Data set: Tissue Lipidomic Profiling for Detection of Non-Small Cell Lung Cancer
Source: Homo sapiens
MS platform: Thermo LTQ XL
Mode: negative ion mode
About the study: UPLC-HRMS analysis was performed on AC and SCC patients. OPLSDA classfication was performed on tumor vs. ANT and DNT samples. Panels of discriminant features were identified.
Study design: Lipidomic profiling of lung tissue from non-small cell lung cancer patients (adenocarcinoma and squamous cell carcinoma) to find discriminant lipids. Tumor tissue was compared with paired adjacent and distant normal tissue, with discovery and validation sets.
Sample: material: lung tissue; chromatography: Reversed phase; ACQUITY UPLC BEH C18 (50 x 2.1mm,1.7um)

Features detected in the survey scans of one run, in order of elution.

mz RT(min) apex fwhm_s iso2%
159.0302 3.16 2.5e5 87 -
189.0568 3.16 2.4e5 12 -
147.0188 3.16 2.2e5 185 -
137.0344 3.16 2.0e5 50 -
801.4860 3.16 1.7e5 11 -
739.4555 3.16 1.7e5 8 -
647.3840 3.16 1.6e5 12 -
310.1317 3.16 1.6e5 13 -
135.9698 3.16 1.6e5 17 -
300.0886 3.16 1.4e5 18 -
421.2270 3.16 1.3e5 17 -
191.0454 3.16 1.3e5 20 -
178.8580 3.16 1.3e5 18 -
200.0458 3.16 1.3e5 50 -
154.0399 3.16 1.2e5 187 -
500.2788 3.16 1.1e5 8 -
190.0613 3.16 1.1e5 30 -
202.0615 3.16 1.1e5 17 -
355.2858 3.16 1.1e5 10 -
239.0572 3.16 1.0e5 54 -
323.1159 3.16 1.0e5 9 -
205.0513 3.16 9.9e4 24 -
784.5151 3.16 9.8e4 8 -
198.0777 3.16 9.8e4 26 -
852.5059 3.16 8.6e4 11 -
275.0691 3.16 8.5e4 22 -
201.0773 3.16 8.2e4 69 -
216.0408 3.16 7.9e4 21 -
214.0616 3.16 7.8e4 20 -
822.5298 3.18 5.4e5 15 -
139.0058 3.18 4.6e5 13 -
838.5250 3.18 4.3e5 13 -
824.5454 3.18 3.5e5 13 -
207.0675 3.18 3.4e5 12 -
311.1156 3.18 3.3e5 12 -
309.1742 3.18 3.2e5 12 -
776.4867 3.18 3.1e5 15 -
129.0180 3.18 3.0e5 28 -
281.1048 3.18 2.8e5 12 -
248.0822 3.18 2.5e5 13 -
